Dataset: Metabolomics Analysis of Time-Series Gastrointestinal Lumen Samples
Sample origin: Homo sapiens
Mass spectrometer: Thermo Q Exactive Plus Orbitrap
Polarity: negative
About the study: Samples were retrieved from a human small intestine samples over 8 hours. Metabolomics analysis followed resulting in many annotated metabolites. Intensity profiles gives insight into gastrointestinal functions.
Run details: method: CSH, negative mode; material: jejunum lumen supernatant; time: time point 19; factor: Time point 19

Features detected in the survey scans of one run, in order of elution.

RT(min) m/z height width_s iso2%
10.39 116.9709 4.2e5 24 -
10.39 212.0994 1.8e5 9 -
10.39 212.0442 1.1e5 2 -
10.39 405.3025 8.2e4 6 -
10.39 220.0190 6.4e4 9 -
10.40 166.9924 6.5e4 5 -
10.41 141.0456 2.9e5 10 -
10.41 212.9259 2.5e5 2 -
10.41 486.8986 6.7e4 2 -
10.41 233.1539 6.6e4 5 -
10.41 455.0490 5.7e4 4 -
10.42 160.9723 7.0e4 8 -
10.42 198.9743 6.7e4 4 -
10.43 212.0551 4.2e5 22 -
10.43 135.0343 2.4e5 5 -
10.43 239.0948 1.6e5 4 -
10.43 522.9507 7.9e4 2 -
10.43 292.0102 1.7e5 3 -
10.43 234.9811 7.4e4 7 -
10.44 278.9381 1.5e5 3 -
10.44 359.9976 8.0e4 3 -
10.44 137.0342 6.4e4 5 -
10.45 129.0542 6.8e4 5 -
10.45 231.9777 5.7e4 4 -
10.45 465.3254 1.8e5 4 -
10.45 316.9772 1.7e5 4 -
10.45 500.9146 1.6e5 4 -
10.45 705.5516 7.7e4 11 -
10.45 341.1264 6.4e4 6 -
10.45 464.9171 5.6e4 4 -
10.46 116.9708 3.5e5 4 -
10.46 212.0959 2.2e5 11 -
10.46 480.9884 6.7e4 2 -
10.47 141.0093 2.8e5 14 -
10.47 212.0481 1.4e5 7 -
10.47 196.0237 1.3e5 5 -
10.47 394.2617 6.7e4 5 -
10.48 297.1520 7.8e4 4 -
10.49 119.0235 7.5e4 3 -
10.49 511.0159 7.2e4 10 -
10.49 478.9328 6.3e4 3 -
10.49 434.9797 1.5e5 3 -
10.49 468.9687 1.1e5 12 -
10.49 297.9968 5.6e4 3 -
10.50 140.9849 3.0e5 7 -
10.50 414.9975 1.3e5 5 -
10.50 218.9624 8.2e4 3 -
10.50 290.1750 6.3e4 5 -
10.51 420.3217 1.5e5 5 -
10.51 363.2564 1.3e5 2 -
10.51 429.0130 1.3e5 9 -
10.51 414.8864 8.1e4 14 -
10.51 337.2349 6.2e4 8 -
10.51 141.0215 2.3e5 5 -
10.51 427.0172 2.1e5 8 -
10.51 270.9741 1.3e5 7 -
10.51 138.0181 8.1e4 18 -
10.51 173.1168 5.8e4 3 -
10.52 482.9847 2.0e5 3 -
10.52 334.9494 7.1e4 5 -
10.52 146.0232 6.9e4 21 -
10.53 198.0582 2.5e5 22 -
10.53 387.0616 1.8e5 5 -
10.53 300.9111 1.2e5 8 -
10.53 892.6799 7.7e4 5 -
10.53 226.0536 6.3e4 3 -
10.53 137.0260 2.7e5 8 -
10.53 262.0201 2.4e5 24 -
10.53 332.9947 1.7e5 9 -
10.53 232.9783 1.6e5 4 -
10.53 213.0212 1.5e5 19 -
10.53 619.4596 7.2e4 3 -
10.53 198.9742 6.6e4 8 -
10.53 332.2693 6.0e4 8 -
10.54 211.2256 3.1e5 2 -
10.54 212.9270 3.0e5 4 -
10.54 444.9832 7.5e4 8 -
10.54 160.9723 7.1e4 5 -
10.54 176.9483 6.8e4 11 -
10.54 215.0809 5.6e4 4 -
10.55 240.9444 1.8e5 2 -
10.55 384.9696 8.3e4 4 -
10.55 255.1529 6.8e4 3 -
10.55 129.9743 6.0e4 5 -
10.56 277.0274 8.3e4 23 -
10.56 238.9679 7.2e4 9 -
10.56 141.0095 2.8e5 11 -
10.56 129.0542 8.0e4 4 -
10.56 274.9709 7.0e4 13 -
10.56 308.9509 6.0e4 5 -
10.56 391.1470 5.7e4 5 -
10.57 508.8804 7.6e4 6 -
10.58 119.9454 5.6e4 4 -
10.59 140.9838 3.1e5 7 -
10.60 141.0517 3.7e5 76 -
10.60 135.0344 2.8e5 10 -
10.60 234.9811 7.5e4 6 -
10.60 341.1265 7.5e4 7 -
10.60 356.2798 6.0e4 8 -
10.61 118.0283 2.2e5 16 -
10.61 412.9167 1.6e5 2 -
10.61 218.0053 4.7e5 244 -
10.61 398.9853 2.2e5 13 -
10.61 495.0046 1.4e5 22 -
10.61 220.0191 8.4e4 11 -
10.61 456.0152 7.6e4 10 -
10.61 391.4296 6.4e4 10 -
10.62 212.0517 2.1e5 13 -
10.62 430.9678 1.5e5 6 -
10.62 486.8988 7.6e4 18 -
10.62 235.9785 7.2e4 4 -
10.63 194.9384 7.8e4 7 -
10.63 138.0181 6.6e4 11 -
10.64 213.1326 1.5e5 8 -
10.64 146.0232 1.2e5 2 -
10.64 394.2617 1.5e5 6 -
10.64 480.9882 1.5e5 7 -
10.64 404.8959 1.4e5 5 -
10.64 331.0354 7.8e4 3 -
10.64 258.0786 6.4e4 4 -
10.65 255.1529 6.6e4 7 -
10.66 286.1107 1.9e5 2 -
10.66 121.0279 1.9e5 7 -
10.66 127.0361 6.6e4 3 -
10.66 135.0344 2.5e5 4 -
10.66 297.1520 1.7e5 3 -
10.66 508.3485 6.3e4 5 -
10.66 409.2901 6.2e4 8 -
10.67 141.0210 2.5e5 7 -
10.67 194.9874 2.1e5 13 -
10.67 213.0191 1.3e5 4 -
10.67 292.9452 5.8e4 6 -
10.68 256.2354 2.9e5 11 -
10.68 577.4135 1.7e5 3 -
10.68 414.9975 1.7e5 3 -
10.68 820.6406 1.5e5 3 -
10.68 238.9676 1.4e5 3 -
10.68 933.7245 1.4e5 6 -
10.68 332.2698 7.7e4 7 -
10.68 493.3561 5.9e4 3 -
10.69 877.6603 8.3e4 9 -
10.69 156.9425 8.0e4 19 -
10.69 511.0158 7.5e4 10 -
10.70 445.3525 1.4e5 6 -
10.70 404.9506 1.3e5 3 -
10.70 262.9264 1.3e5 7 -
10.70 455.0489 1.3e5 4 -
10.70 382.9140 8.4e4 9 -
10.70 400.9812 6.3e4 4 -
10.70 391.1470 5.9e4 4 -
10.71 430.9678 1.4e5 12 -
10.71 212.1021 1.4e5 5 -
10.71 188.9703 1.2e5 9 -
10.71 334.9492 8.3e4 8 -
10.72 382.0114 6.9e4 12 -
10.72 218.9624 6.7e4 3 -
10.72 240.1048 6.0e4 5 -
10.72 705.5514 6.4e4 5 -
10.73 212.0960 2.6e5 16 -
10.73 227.2007 1.5e5 4 -
10.73 158.9775 7.8e4 4 -
10.73 215.0811 7.3e4 9 -
10.73 300.1253 7.1e4 13 -
10.74 141.0065 9.0e4 3 -
10.74 212.9275 2.9e5 2 -
10.74 316.9835 2.0e5 6 -
10.74 143.9898 1.4e5 6 -
10.74 370.8674 1.4e5 11 -
10.74 235.9785 6.2e4 8 -
10.75 212.1030 2.0e5 2 -
10.76 217.0381 1.6e5 16 -
10.76 455.2491 1.2e5 13 -
10.76 412.9653 7.2e4 6 -
10.76 174.9910 6.0e4 4 -
10.77 366.9924 4.2e5 124 -
10.77 226.0895 1.7e5 3 -
10.77 414.8860 6.6e4 3 -
10.77 463.0111 2.7e5 15 -
10.77 233.9230 1.6e5 13 -
10.77 370.2430 8.2e4 32 -
10.77 277.0273 7.6e4 10 -
10.77 480.9880 7.4e4 2 -
10.77 359.0302 7.1e4 2 -
10.78 211.2259 3.0e5 2 -
10.78 159.1013 1.5e5 4 -
10.79 212.9271 2.8e5 2 -
10.79 141.0089 2.7e5 8 -
10.79 135.0344 2.6e5 10 -
10.79 213.0218 1.4e5 6 -
10.79 933.7245 8.5e4 7 -
10.79 511.0159 6.7e4 4 -
10.79 426.9320 2.3e5 20 -
10.79 210.9306 1.7e5 4 -
10.79 246.9803 8.2e4 4 -
10.79 305.0320 8.2e4 5 -
10.79 370.8675 8.1e4 3 -
10.79 352.9281 6.7e4 4 -
10.80 358.9450 3.7e5 13 -
10.80 270.9743 1.3e5 6 -
10.80 388.9573 7.2e4 3 -
10.80 384.9697 6.7e4 10 -
10.81 434.9798 1.4e5 4 -
10.81 225.1095 1.3e5 4 -
10.81 396.9704 1.2e5 12 -
10.81 429.0128 1.1e5 9 -
10.81 300.9114 7.5e4 12 -
10.81 188.9703 7.5e4 3 -
10.81 231.9779 6.9e4 6 -
10.82 215.0087 1.5e5 8 -
10.82 306.9547 8.0e4 9 -
10.82 158.9708 7.4e4 3 -
10.82 168.0287 6.7e4 6 -
10.82 286.9110 7.4e4 14 -
10.82 240.1049 6.7e4 7 -
10.82 166.9924 6.5e4 11 -
10.83 140.9854 3.7e5 6 -
10.83 212.0470 1.9e5 5 -
10.83 157.0856 1.7e5 6 -
10.83 213.0149 6.5e4 7 -
10.83 185.0458 5.7e4 9 -
10.84 316.9771 1.3e5 8 -
10.84 564.9879 5.9e4 4 -
10.85 212.0962 2.4e5 8 -
10.85 456.0160 1.3e5 3 -
10.85 238.9677 6.5e4 3 -
10.85 242.9845 6.5e4 3 -
10.85 297.9967 6.4e4 4 -
10.85 214.0125 5.6e4 3 -
10.86 181.0080 2.0e5 11 -
10.86 439.2823 1.8e5 3 -
10.86 511.0159 1.5e5 1 -
10.86 404.9505 8.6e4 14 -
10.86 469.2102 7.1e4 3 -
10.86 417.3208 5.9e4 4 -
10.86 400.9803 5.9e4 3 -
10.87 141.0471 3.1e5 4 -
10.87 192.9573 2.2e5 3 -
10.87 211.2265 1.8e5 6 -
10.87 522.9514 1.4e5 4 -
10.87 300.9109 5.7e4 4 -
10.88 248.9962 1.9e5 7 -
10.88 225.1096 7.6e4 7 -
10.89 359.0303 6.9e4 7 -
10.90 141.0517 3.6e5 8 -
10.90 394.2869 1.9e5 3 -
10.90 891.6774 2.1e5 3 -
10.90 551.0308 1.6e5 3 -
10.90 444.9835 1.5e5 4 -
10.90 290.1752 8.1e4 3 -
10.90 478.9321 6.9e4 5 -
10.90 277.0271 6.5e4 2 -
10.90 245.0672 6.1e4 3 -
10.90 545.0136 5.9e4 6 -
10.91 141.0092 2.8e5 16 -
10.91 480.9887 1.5e5 5 -
10.91 320.9704 7.7e4 2 -
10.91 129.9742 7.3e4 6 -
10.92 212.0549 3.6e5 13 -
10.92 234.9812 8.3e4 7 -
10.92 382.0110 6.2e4 4 -
10.93 142.0395 7.0e4 5 -
10.93 300.1253 7.1e4 5 -
10.93 391.1447 7.0e4 8 -
10.93 400.9810 6.7e4 3 -
10.93 394.2617 6.4e4 5 -
10.94 482.3317 1.6e5 4 -
10.94 456.0155 8.1e4 2 -
10.94 705.5511 7.5e4 6 -
10.95 347.0102 2.0e5 4 -
10.95 231.9777 7.7e4 3 -
10.95 235.9785 7.1e4 7 -
10.95 403.3055 6.2e4 4 -
10.96 211.2265 2.2e5 4 -
10.96 508.3488 6.8e4 5 -
10.96 455.0488 6.7e4 4 -
10.96 302.0876 6.4e4 3 -
10.97 427.0173 2.5e5 26 -
10.97 494.9199 1.6e5 6 -
10.97 316.9771 1.5e5 8 -
10.97 370.2426 1.5e5 3 -
10.97 470.2674 1.3e5 7 -
10.98 486.8988 7.9e4 13 -
10.98 365.2658 7.4e4 3 -
10.98 171.1377 2.7e5 2 -
10.98 370.8672 6.6e4 3 -
10.98 300.9115 6.4e4 3 -
10.99 564.9871 7.7e4 3 -
10.99 126.9961 6.8e4 4 -
11.00 141.0093 2.8e5 9 -
11.00 530.9975 6.4e4 3 -
11.00 212.9264 2.4e5 4 -
11.00 157.0855 1.5e5 5 -
11.01 470.0316 1.4e5 3 -
11.01 142.0219 9.2e4 3 -
11.01 297.9967 6.3e4 6 -
11.02 276.9421 3.0e5 57 -
11.02 429.0132 8.6e4 11 -
11.02 270.9740 5.8e4 6 -
11.02 119.0235 5.7e4 12 -
11.03 126.0909 2.0e5 3 -
11.03 579.0039 1.2e5 4 -
11.03 245.0673 6.7e4 5 -
11.03 157.0143 5.8e4 5 -
11.03 129.9743 5.6e4 3 -
11.03 508.3479 7.5e4 4 -
11.04 213.0147 1.0e5 11 -
11.05 148.1116 1.6e5 2 -
11.06 274.1804 1.2e5 15 -
11.06 226.0535 7.3e4 9 -
11.06 160.9723 7.2e4 5 -
11.06 141.0093 3.2e5 11 -
11.06 394.2868 2.2e5 3 -
11.06 468.9689 1.6e5 4 -
11.06 831.6565 1.5e5 2 -
11.06 211.0662 8.4e4 3 -
11.06 220.0191 7.1e4 6 -
11.07 215.0034 3.9e5 175 -
11.07 891.6773 3.6e5 5 -
11.07 135.0344 2.6e5 20 -
11.07 284.2667 2.1e5 8 -
11.07 225.1095 6.1e4 7 -
11.08 212.9258 2.2e5 4 -
11.08 439.2824 2.1e5 6 -
11.08 820.6403 8.4e4 5 -
11.08 294.1787 7.2e4 9 -
11.08 391.1456 6.8e4 6 -
11.09 137.0259 2.3e5 2 -
11.09 115.9191 1.7e5 6 -
11.09 578.4147 7.1e4 5 -
11.09 379.2675 2.2e5 12 -
11.09 450.3134 2.2e5 6 -
11.09 129.0906 1.8e5 4 -
11.09 196.0238 1.6e5 5 -
11.09 359.0305 7.6e4 10 -
11.09 300.1253 7.4e4 4 -
11.10 159.9742 4.0e5 86 -
11.10 198.0581 2.3e5 5 -
11.10 394.2618 1.3e5 4 -
11.10 522.9512 1.2e5 4 -
11.10 364.9777 7.7e4 3 -
11.10 403.3057 7.4e4 10 -
11.11 892.6795 2.4e5 7 -
11.11 181.0080 2.0e5 8 -
11.11 356.2797 7.3e4 13 -
11.12 226.0896 2.5e5 6 -
11.12 819.6372 2.3e5 5 -
11.12 577.4131 1.8e5 7 -
11.12 777.5912 1.7e5 3 -
11.12 508.3739 1.6e5 3 -
11.12 256.9562 7.8e4 17 -
11.12 877.6607 7.7e4 6 -
11.12 126.9964 7.5e4 10 -
11.12 417.3211 6.8e4 8 -
11.12 1002.8070 6.5e4 4 -
11.13 619.4602 2.0e5 7 -
11.13 420.3219 2.0e5 3 -
11.13 116.9270 1.6e5 4 -
11.13 414.9976 1.6e5 3 -
11.13 372.2743 7.3e4 4 -
11.13 533.4051 5.7e4 4 -
11.13 292.0100 1.5e5 6 -
11.13 455.2490 1.4e5 4 -
11.13 234.9811 7.6e4 6 -
11.13 219.0061 6.6e4 6 -
11.14 274.9708 1.2e5 10 -
11.14 605.0024 6.2e4 3 -
11.15 140.9857 3.1e5 8 -
11.15 128.0031 2.3e5 9 -
11.15 155.9455 1.7e5 4 -
11.15 412.9656 1.4e5 10 -
11.15 408.9803 6.7e4 5 -
11.16 404.8960 1.5e5 14 -
11.16 304.2079 8.5e4 5 -
11.16 173.1168 6.9e4 20 -
11.16 530.9983 6.8e4 4 -
11.17 141.0096 2.9e5 11 -
11.17 213.1348 1.7e5 15 -
11.17 141.0240 1.1e5 3 -
11.18 116.9709 4.5e5 55 -
11.18 448.9954 2.8e5 6 -
11.18 118.9680 2.1e5 7 -
11.18 320.9703 1.5e5 4 -
11.18 412.9168 1.5e5 4 -
11.18 416.9526 1.4e5 3 -
11.18 210.9306 8.4e4 14 -
11.18 466.9702 5.6e4 4 -
11.19 160.9724 1.6e5 3 -
11.19 215.0814 8.2e4 9 -
11.19 172.0964 6.4e4 6 -
11.19 345.0509 5.8e4 4 -
11.20 398.9854 2.8e5 8 -
11.20 418.9118 1.5e5 3 -
11.20 620.4616 7.3e4 3 -
11.20 919.7079 6.0e4 3 -
11.21 141.0452 3.2e5 6 -
11.21 705.5511 2.2e5 5 -
11.21 300.1254 1.5e5 5 -
11.21 409.2901 1.5e5 8 -
11.21 417.3213 6.2e4 2 -
11.22 373.0458 2.5e5 10 -
